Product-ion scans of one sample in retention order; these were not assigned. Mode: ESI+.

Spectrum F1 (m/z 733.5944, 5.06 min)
main peaks (> 25 %): 675.5452 | other peaks (≤ 25 %): 184.0733 / 733.5948

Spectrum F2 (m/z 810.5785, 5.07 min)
main peaks (> 25 %): 752.5239 / 792.5901 / 810.5853 | other peaks (≤ 25 %): 104.1106 / 184.0729 / 401.2638 / 413.2802 / 611.5122 / 625.5157 / 651.5389 / 669.5612 / 697.5146 / 697.5406 / 698.5422 / 699.5341 / 701.4857 / 723.5301 / 750.4403 / 750.4761 / 752.4882 / 752.5862 / 779.5035

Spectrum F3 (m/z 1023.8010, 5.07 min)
main peaks (> 25 %): 519.4915 / 675.5450 / 697.5264 / 1005.6642 / 1023.8008 | other peaks (≤ 25 %): 184.0710 / 262.2465 / 488.4853 / 500.4928 / 501.4833 / 514.4542 / 518.4922 / 537.5243 / 633.4140 / 638.4557 / 681.5590 / 698.5556 / 699.5366 / 843.6163 / 858.6062 / 861.6196 / 993.6457

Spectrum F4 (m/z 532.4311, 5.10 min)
main peaks (> 25 %): 100.1129 / 532.4352 | other peaks (≤ 25 %): 83.0886 / 88.1144 / 133.0868 / 141.1389 / 142.0992 / 143.0173 / 165.0877 / 233.1904 / 315.2081 / 329.2202 / 359.2180 / 403.2216 / 403.2353 / 433.3229 / 433.3324 / 473.2703 / 501.2162 / 515.3301 / 515.3631 / 515.4154

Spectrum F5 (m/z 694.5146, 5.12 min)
main peaks (> 25 %): 579.5338 | other peaks (≤ 25 %): 407.2522 / 445.3748

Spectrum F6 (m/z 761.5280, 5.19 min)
main peaks (> 25 %): 703.5638 | other peaks (≤ 25 %): 184.0723 / 185.0749 / 219.1745 / 664.4594 / 702.5588 / 723.5415 / 731.5229 / 761.5385

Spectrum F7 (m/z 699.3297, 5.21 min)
main peaks (> 25 %): 639.1560 | other peaks (≤ 25 %): 184.0743 / 515.4625 / 516.4467 / 522.1409 / 551.1545 / 595.1606 / 595.1838 / 638.1628 / 640.4753 / 657.1707 / 682.3890 / 682.4339

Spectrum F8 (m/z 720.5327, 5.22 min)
main peaks (> 25 %): 720.5331 | other peaks (≤ 25 %): 184.0732 / 185.0783 / 262.2556 / 280.2568 / 461.7826 / 461.7981 / 500.4812 / 518.4951 / 518.5272 / 616.1562 / 621.3383 / 621.3630 / 650.4170 / 654.4171 / 680.4397 / 690.9911 / 718.2397

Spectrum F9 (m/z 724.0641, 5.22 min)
main peaks (> 25 %): 540.4749 / 541.4763 / 664.4656 / 665.4696 | other peaks (≤ 25 %): 146.9807

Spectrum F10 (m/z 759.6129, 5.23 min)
main peaks (> 25 %): 701.5591 | other peaks (≤ 25 %): 184.0736 / 759.6123

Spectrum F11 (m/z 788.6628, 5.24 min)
main peaks (> 25 %): 701.5600 | other peaks (≤ 25 %): 184.0725 / 788.6555

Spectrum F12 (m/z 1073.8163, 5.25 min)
main peaks (> 25 %): 723.5422 / 1073.8173 | other peaks (≤ 25 %): 540.4741 / 664.4706 / 724.5464

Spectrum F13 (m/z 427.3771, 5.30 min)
main peaks (> 25 %): 185.1174 / 427.3748 | other peaks (≤ 25 %): 71.0873 / 88.1121 / 88.1205 / 100.1150 / 113.1323 / 121.0983 / 137.0955 / 139.1123 / 139.1249 / 157.1226 / 164.9845 / 165.0882 / 178.9977 / 182.0978 / 203.1269 / 297.2446 / 315.2605 / 410.2393 / 410.3737 / 410.4037

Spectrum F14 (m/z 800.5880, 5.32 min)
main peaks (> 25 %): 617.4530 / 741.4454 | other peaks (≤ 25 %): 184.0725 / 219.1721 / 392.2873 / 595.4722

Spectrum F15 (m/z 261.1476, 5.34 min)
main peaks (> 25 %): 98.9763 / 99.9786 / 140.0000 / 158.9953 | other peaks (≤ 25 %): 88.1101 / 96.9943 / 102.1321 / 140.0068 / 141.0010 / 159.0385 / 160.0006 / 160.0354 / 178.0643 / 180.1751 / 201.0586 / 201.0676

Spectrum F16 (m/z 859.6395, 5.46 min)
main peaks (> 25 %): 413.2672 / 859.6385 | other peaks (≤ 25 %): 469.3667 / 777.5264

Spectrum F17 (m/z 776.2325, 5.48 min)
main peaks (> 25 %): 355.0705 / 371.1019 / 429.0892 / 445.1207 / 741.1940 / 776.2304 | other peaks (≤ 25 %): 147.0658 / 207.0327 / 221.0847 / 223.0642 / 266.9995 / 281.0517 / 297.0832 / 341.0186 / 389.1111 / 415.0370 / 503.1080 / 519.1387 / 593.4532 / 617.1789 / 717.4457 / 725.1623

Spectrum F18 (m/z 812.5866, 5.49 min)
main peaks (> 25 %): 754.5366 / 812.5858 | other peaks (≤ 25 %): 184.0733 / 627.5250 / 752.5185

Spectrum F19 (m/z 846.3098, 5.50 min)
main peaks (> 25 %): 88.1137 / 846.3097 | other peaks (≤ 25 %): 300.0193 / 502.3229 / 616.1851 / 618.2529 / 663.4892 / 693.4499 / 718.4672 / 730.5344 / 731.5356 / 742.5332 / 752.5190 / 753.5204 / 764.4986 / 776.5244 / 787.4750 / 787.5057 / 793.5156 / 814.9827 / 815.5051 / 837.5004

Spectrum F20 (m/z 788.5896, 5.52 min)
main peaks (> 25 %): 730.5385 / 788.5898 | other peaks (≤ 25 %): 184.0733 / 599.5036

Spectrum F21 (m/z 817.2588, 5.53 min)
main peaks (> 25 %): 730.5346 / 817.2578 | other peaks (≤ 25 %): 59.0635 / 179.1054 / 184.0733 / 219.1737 / 470.2274 / 582.3525 / 632.3327 / 688.3943 / 744.4603 / 800.5214

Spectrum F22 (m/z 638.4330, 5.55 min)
main peaks (> 25 %): 88.1136 / 621.3107 / 638.4338 | other peaks (≤ 25 %): 223.0511 / 271.2053 / 279.1149 / 335.1789 / 453.1220 / 509.1862 / 565.2501

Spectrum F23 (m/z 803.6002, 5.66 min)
main peaks (> 25 %): 219.1741 / 220.1776 / 221.1805 / 786.5308 | other peaks (≤ 25 %): 203.1429 / 620.4733 / 730.4672 / 744.4608 / 800.9899

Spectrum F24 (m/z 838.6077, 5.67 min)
main peaks (> 25 %): 780.5526 / 838.6041 | other peaks (≤ 25 %): 184.0731

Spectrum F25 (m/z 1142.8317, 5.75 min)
main peaks (> 25 %): 703.5729 / 725.5561 / 780.5642 / 802.5291 / 1142.8210 | other peaks (≤ 25 %): 184.0715 / 543.4954 / 619.4834 / 666.4737 / 666.5035 / 704.5682 / 725.6160 / 726.5626 / 727.5480 / 727.5801 / 743.4601 / 778.5164 / 779.5504 / 780.5286 / 781.5468 / 803.5386 / 806.5504

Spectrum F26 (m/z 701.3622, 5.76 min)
main peaks (> 25 %): 184.0719 | other peaks (≤ 25 %): 531.3771 / 683.5635 / 684.4863

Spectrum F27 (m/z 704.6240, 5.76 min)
main peaks (> 25 %): 184.0729 / 185.0752 | other peaks (≤ 25 %): 86.0977 / 125.0000 / 184.9619 / 686.5670 / 702.3308

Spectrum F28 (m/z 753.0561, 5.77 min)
main peaks (> 25 %): 184.0728 / 666.4828 / 703.5799 / 725.5533 | other peaks (≤ 25 %): 185.0751 / 542.4949 / 619.4540 / 619.4776 / 667.5110 / 704.5620 / 704.6006 / 705.5684 / 706.5478 / 706.5754 / 706.6127 / 723.0522 / 726.5588 / 743.4337 / 743.4441 / 743.4683 / 743.4807 / 753.0491

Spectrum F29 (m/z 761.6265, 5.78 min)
main peaks (> 25 %): 703.5743 | other peaks (≤ 25 %): 184.0730 / 761.6258

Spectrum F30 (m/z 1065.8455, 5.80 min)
main peaks (> 25 %): 703.5728 / 725.5553 / 1065.8405 | other peaks (≤ 25 %): 184.0724 / 542.4855 / 666.4728 / 704.5807 / 806.5565

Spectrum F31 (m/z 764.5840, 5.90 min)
main peaks (> 25 %): 184.0731 / 623.5033 | other peaks (≤ 25 %): 337.2744 / 526.3247 / 579.5328 / 617.1809 / 706.5370 / 751.5751

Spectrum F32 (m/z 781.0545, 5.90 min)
main peaks (> 25 %): 184.0729 | other peaks (≤ 25 %): 124.9991 / 185.0757 / 597.5002 / 722.4687 / 778.5363 / 781.0533

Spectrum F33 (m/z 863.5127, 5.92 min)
main peaks (> 25 %): 603.5330 | other peaks (≤ 25 %): 520.5082 / 521.5117 / 776.5807 / 845.6163

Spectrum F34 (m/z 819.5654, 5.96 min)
main peaks (> 25 %): 732.5533 | other peaks (≤ 25 %): 184.0725 / 819.5695

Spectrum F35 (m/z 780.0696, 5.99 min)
main peaks (> 25 %): 184.0736 / 732.5511 | other peaks (≤ 25 %): 645.5006 / 692.4890 / 695.4600 / 729.6077 / 730.6146 / 731.6011 / 733.5470 / 733.5684 / 734.5554 / 735.5595 / 751.5697 / 754.5269 / 754.5544 / 754.5779 / 769.4876 / 770.4197 / 778.0720 / 780.0744

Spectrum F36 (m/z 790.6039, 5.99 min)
main peaks (> 25 %): 369.3531 / 732.5546 | other peaks (≤ 25 %): 184.0736 / 404.3897 / 649.5220

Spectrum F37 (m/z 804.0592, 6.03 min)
main peaks (> 25 %): 184.0733 / 782.5690 / 783.5708 / 784.5699 | other peaks (≤ 25 %): 185.0778 / 413.2596 / 621.4872 / 745.4632

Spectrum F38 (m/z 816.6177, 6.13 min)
main peaks (> 25 %): 758.5687 / 816.6055 | other peaks (≤ 25 %): 184.0733 / 782.5676 / 783.5761

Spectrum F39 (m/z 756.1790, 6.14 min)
main peaks (> 25 %): 184.0730 | other peaks (≤ 25 %): 185.0751 / 566.5201 / 567.5185 / 738.5940 / 754.2120

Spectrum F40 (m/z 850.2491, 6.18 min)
main peaks (> 25 %): 355.0680 / 850.2511 | other peaks (≤ 25 %): 221.0818 / 223.0675 / 266.9955 / 281.0543 / 295.1010 / 297.0823 / 341.0188 / 371.0984 / 415.0285 / 429.0859 / 445.1213 / 503.1060 / 519.1304 / 577.1288 / 593.1378 / 593.1722 / 651.5378 / 762.5854 / 815.2065

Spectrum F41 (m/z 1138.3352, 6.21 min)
main peaks (> 25 %): 758.5673 / 759.5705 / 760.5781 | other peaks (≤ 25 %): 184.0735

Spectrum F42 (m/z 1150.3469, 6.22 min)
main peaks (> 25 %): 758.5680 / 784.5817 | other peaks (≤ 25 %): 184.0727 / 759.5721 / 760.5733 / 780.5527 / 781.5510 / 782.5703 / 783.5701 / 785.5775 / 1150.3391

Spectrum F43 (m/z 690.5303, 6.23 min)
main peaks (> 25 %): 549.4874 / 690.5341 | other peaks (≤ 25 %): 184.0729 / 575.5021 / 673.3954

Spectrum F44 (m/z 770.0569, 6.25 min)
main peaks (> 25 %): 184.0730 / 758.5750 / 759.5698 | other peaks (≤ 25 %): 124.9994 / 146.9792 / 185.0739 / 186.0730 / 575.5018 / 586.4947 / 597.4710 / 597.4952 / 598.4829 / 600.5187 / 623.4997 / 721.4663 / 722.4735 / 747.5273 / 753.5732 / 764.5399 / 770.0628

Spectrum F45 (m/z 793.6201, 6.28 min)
main peaks (> 25 %): 184.0734 / 784.5839 / 785.5875 | other peaks (≤ 25 %): 185.0770 / 652.5268 / 786.5882

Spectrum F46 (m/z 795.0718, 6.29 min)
main peaks (> 25 %): 184.0723 / 784.5831 / 785.5901 / 786.5899 / 787.5904 | other peaks (≤ 25 %): 185.0785 / 186.0764 / 597.4802 / 600.4906 / 622.4980 / 623.5093 / 721.4672 / 747.4823 / 759.5660 / 780.5487 / 780.5672 / 781.5506 / 782.5641 / 783.5776 / 787.6241 / 788.5982 / 795.0699

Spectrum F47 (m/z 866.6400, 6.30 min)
main peaks (> 25 %): 808.5841 / 866.6322 | other peaks (≤ 25 %): 184.0729

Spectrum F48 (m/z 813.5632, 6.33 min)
main peaks (> 25 %): 184.0735 / 628.5347 | other peaks (≤ 25 %): 185.0761 / 186.0794 / 341.3049 / 342.3091 / 627.5338 / 630.4943 / 754.4850 / 784.5852 / 806.5596 / 808.5857

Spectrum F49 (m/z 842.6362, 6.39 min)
main peaks (> 25 %): 784.5846 | other peaks (≤ 25 %): 184.0735 / 842.6362

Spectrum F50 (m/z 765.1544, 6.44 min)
main peaks (> 25 %): 580.5353 | other peaks (≤ 25 %): 184.0697 / 579.5327 / 582.4938 / 624.5030 / 705.4871 / 706.4835 / 742.5714

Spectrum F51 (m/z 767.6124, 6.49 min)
main peaks (> 25 %): 184.0741 / 626.5225 | other peaks (≤ 25 %): 185.0767 / 339.2914 / 340.2918 / 527.3327 / 625.5179 / 708.5018 / 765.1232

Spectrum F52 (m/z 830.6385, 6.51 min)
main peaks (> 25 %): 743.5755 / 772.5822 | other peaks (≤ 25 %): 184.0734 / 647.5035 / 742.5767 / 771.4817

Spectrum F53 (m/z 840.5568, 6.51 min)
main peaks (> 25 %): 655.5643 | other peaks (≤ 25 %): 184.0733 / 657.5229 / 781.5125 / 782.5667 / 784.5837

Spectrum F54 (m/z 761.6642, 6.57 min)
main peaks (> 25 %): 184.0723 / 185.0748 | other peaks (≤ 25 %): 86.0981 / 125.0000 / 184.8563 / 184.9608 / 496.3396 / 497.3425 / 578.5193 / 759.1569

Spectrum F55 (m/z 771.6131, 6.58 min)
main peaks (> 25 %): 760.5833 / 771.6039 | other peaks (≤ 25 %): 184.0733 / 185.0760 / 186.0782 / 577.5201 / 599.4996 / 723.4896 / 761.5872 / 762.5893 / 763.5925

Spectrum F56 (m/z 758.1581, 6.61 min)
main peaks (> 25 %): 184.0740 | other peaks (≤ 25 %): 125.0005 / 185.0768

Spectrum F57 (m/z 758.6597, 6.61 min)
main peaks (> 25 %): 184.0739 | other peaks (≤ 25 %): 125.0010 / 185.0771 / 740.6149 / 756.2064

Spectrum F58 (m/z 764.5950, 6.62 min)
main peaks (> 25 %): 764.5966 | other peaks (≤ 25 %): 184.0744 / 185.0774 / 186.0786 / 187.0817 / 579.5357

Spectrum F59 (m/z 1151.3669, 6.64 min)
main peaks (> 25 %): 760.5843 / 782.5718 / 1151.3632 | other peaks (≤ 25 %): 184.0742 / 599.5220 / 723.4954 / 748.5726 / 761.5720 / 761.5955 / 770.6004 / 779.6123 / 780.5954 / 781.5777 / 783.5618 / 783.5861 / 784.5488 / 794.6080 / 835.5922

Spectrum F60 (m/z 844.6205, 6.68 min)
main peaks (> 25 %): 786.5992 | other peaks (≤ 25 %): 184.0731

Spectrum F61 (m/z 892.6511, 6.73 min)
main peaks (> 25 %): 786.5970 / 810.5901 / 834.5963 | other peaks (≤ 25 %): 143.1169 / 184.0727 / 332.1363 / 506.3570 / 526.3331 / 550.5517 / 568.5514 / 608.3304 / 627.5325 / 651.5165 / 707.5981 / 794.6267 / 809.6520 / 810.5509 / 832.5891 / 836.5850 / 874.6323 / 874.6761 / 875.6219

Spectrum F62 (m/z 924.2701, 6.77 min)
main peaks (> 25 %): 355.0696 / 371.1008 / 429.0807 / 786.5961 / 809.6485 / 837.6221 / 889.2336 / 924.2679 | other peaks (≤ 25 %): 184.0718 / 221.0861 / 266.9899 / 281.0521 / 297.0801 / 341.0184 / 355.0530 / 445.1143 / 519.1124 / 810.5851 / 836.5800 / 836.6212 / 837.5865 / 837.6465

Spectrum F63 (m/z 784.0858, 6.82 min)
main peaks (> 25 %): 184.0729 | other peaks (≤ 25 %): 125.0011 / 185.0763 / 760.5845 / 780.5800 / 781.5436

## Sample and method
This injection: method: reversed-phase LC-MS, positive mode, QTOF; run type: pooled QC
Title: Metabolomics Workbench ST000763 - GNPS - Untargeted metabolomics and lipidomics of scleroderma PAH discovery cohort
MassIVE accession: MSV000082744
